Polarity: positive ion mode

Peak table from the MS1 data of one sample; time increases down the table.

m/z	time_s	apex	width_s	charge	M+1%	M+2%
534.503	892	2.6e1	8	-	-	-
110.020	892	1.8e1	14	-	-	-
290.611	892	1.1e1	6	-	-	-
512.512	893	2.3e1	8	-	-	-
480.456	893	1.6e1	4	-	-	-
452.408	893	1.5e1	6	-	-	-
469.456	893	1.0e1	5	-	-	-
186.980	893	4.9e1	10	-	-	-
245.882	893	4.3e1	3	-	-	-
182.967	894	5.3e1	7	-	-	-
186.984	894	4.0e1	8	-	-	-
141.956	894	2.7e1	4	-	-	-
526.541	894	2.3e1	14	-	-	-
336.310	894	8.1e0	6	-	-	-
549.521	894	1.7e1	6	-	-	-
660.642	894	1.6e1	3	-	-	-
570.480	894	1.3e1	4	-	-	-
542.213	894	1.1e1	4	-	-	-
271.096	895	1.2e1	4	-	-	-
635.627	895	1.0e1	3	-	-	-
494.471	895	2.6e1	11	-	-	-
541.196	895	2.5e1	7	-	-	-
554.571	895	2.1e1	11	-	-	-
607.600	895	2.0e1	4	-	-	-
649.661	895	1.4e1	4	-	-	-
626.674	895	7.8e0	3	-	-	-
311.258	896	3.2e1	5	-	-	-
241.890	896	3.0e1	8	-	-	-
165.991	896	2.6e1	13	-	-	-
505.262	897	5.4e1	10	-	-	-
634.636	897	3.0e1	11	-	-	-
509.503	897	1.8e1	9	-	-	-
602.570	897	1.8e1	6	-	-	-
572.512	897	1.6e1	4	-	-	-
647.662	897	1.2e1	3	-	-	-
692.700	897	8.1e0	7	-	-	-
577.546	897	1.7e1	4	-	-	-
595.596	897	1.5e1	6	-	-	-
478.443	897	1.3e1	9	-	-	-
665.694	897	9.2e0	5	-	-	-
700.688	897	8.1e0	4	-	-	-
564.552	898	3.3e1	10	-	-	-
562.543	898	2.8e1	10	-	-	-
576.551	898	3.2e1	5	-	-	-
594.602	898	2.7e1	13	-	-	-
596.611	898	2.5e1	5	-	-	-
506.473	898	2.2e1	4	-	-	-
537.518	898	1.5e1	5	-	-	-
506.268	898	1.3e1	9	-	-	-
623.645	898	1.2e1	5	-	-	-
560.531	899	2.4e1	4	-	-	-
631.596	899	1.2e1	4	-	-	-
639.692	899	8.1e0	4	-	-	-
482.486	899	2.9e1	3	-	-	-
541.207	899	2.5e1	5	-	-	-
532.488	899	2.5e1	10	-	-	-
539.534	899	1.5e1	4	-	-	-
256.919	900	2.5e1	8	-	-	-
673.649	900	1.0e1	4	-	-	-
282.278	900	1.0e1	5	-	-	-
110.943	900	8.4e0	8	-	-	-
480.461	900	2.3e1	8	-	-	-
572.526	900	1.6e1	4	-	-	-
580.589	901	2.8e1	5	-	-	-
424.366	901	1.6e1	4	-	-	-
675.673	901	1.1e1	5	-	-	-
567.569	901	2.1e1	6	-	-	-
154.969	901	1.0e1	4	-	-	-
524.525	902	3.8e1	12	-	-	-
636.648	902	3.8e1	12	-	-	-
539.205	902	2.4e1	4	-	-	-
646.644	902	1.9e1	6	-	-	-
137.971	902	1.6e1	6	-	-	-
113.518	902	1.3e1	7	-	-	-
927.261	902	1.1e1	4	1	91	-
493.458	902	9.1e0	4	-	-	-
608.626	902	2.9e1	4	-	-	-
582.601	902	2.5e1	6	-	-	-
338.341	902	1.9e1	4	-	-	-
284.916	903	5.2e1	10	1	21	-
447.261	903	4.7e1	6	-	-	-
622.642	903	3.2e1	8	-	-	-
648.650	903	2.7e1	12	-	-	-
652.668	903	2.2e1	9	-	-	-
481.471	903	1.7e1	3	-	-	-
245.885	903	5.2e1	4	-	-	-
510.499	903	3.4e1	5	-	-	-
602.576	903	2.9e1	3	-	-	-
586.539	903	2.3e1	4	-	-	-
593.600	903	2.0e1	5	-	-	-
664.681	903	1.8e1	8	-	-	-
103.960	903	1.7e1	9	-	-	-
615.578	903	1.1e1	5	-	-	-
113.968	904	2.4e1	5	-	-	-
100.960	904	2.3e1	4	-	-	-
313.912	904	1.9e1	7	-	-	-
468.459	904	1.6e1	3	-	-	-
314.285	904	1.3e1	8	-	-	-
541.566	904	8.1e0	6	-	-	-
479.451	904	7.3e0	3	-	-	-
